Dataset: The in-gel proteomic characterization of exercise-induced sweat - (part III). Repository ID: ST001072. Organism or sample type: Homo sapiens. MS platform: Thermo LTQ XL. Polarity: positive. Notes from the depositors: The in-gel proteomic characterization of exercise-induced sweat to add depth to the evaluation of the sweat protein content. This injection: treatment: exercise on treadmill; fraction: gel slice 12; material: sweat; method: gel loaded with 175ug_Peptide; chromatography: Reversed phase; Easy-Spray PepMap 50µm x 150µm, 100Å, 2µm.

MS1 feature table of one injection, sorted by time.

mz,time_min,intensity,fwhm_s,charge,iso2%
506.895,12.97,4.9e3,105,-,-
575.848,12.97,4.7e3,26,-,-
839.785,13.00,6.0e3,85,-,-
800.828,13.00,5.8e3,99,-,-
1236.667,13.00,4.5e3,24,-,-
594.925,13.07,5.4e3,85,-,-
808.745,13.07,5.2e3,135,-,-
500.825,13.07,4.9e3,28,-,-
881.763,13.11,5.9e3,15,-,-
856.788,13.11,4.7e3,99,-,-
474.884,13.11,4.2e3,87,-,-
1022.683,13.11,4.1e3,36,-,-
1170.688,13.21,6.0e3,41,-,-
1080.750,13.21,5.9e3,70,-,-
1208.660,13.21,5.0e3,32,-,-
709.815,13.21,4.6e3,41,-,-
515.891,13.23,6.2e3,127,-,-
354.895,13.23,5.2e3,68,-,-
494.849,13.23,4.8e3,109,-,-
912.729,13.23,4.3e3,33,-,-
859.804,13.36,6.0e3,72,-,-
838.777,13.36,5.5e3,21,-,-
680.871,13.42,6.0e3,122,-,-
651.867,13.47,6.0e3,40,-,-
987.707,13.47,3.7e3,33,-,-
852.809,13.53,5.9e3,30,-,-
956.764,13.53,5.2e3,23,-,-
630.782,13.53,5.0e3,111,-,-
1063.730,13.60,6.1e3,89,-,-
535.849,13.60,5.0e3,60,-,-
568.871,13.60,4.7e3,48,-,-
689.829,13.60,3.9e3,25,-,-
827.808,13.77,5.8e3,32,-,-
662.812,13.77,4.4e3,45,-,-
1018.744,13.78,4.7e3,31,-,-
788.742,13.82,6.1e3,29,-,-
619.806,13.82,5.5e3,34,-,-
678.785,13.82,5.5e3,59,-,-
833.766,13.82,4.7e3,41,-,-
582.802,13.84,5.9e3,97,-,-
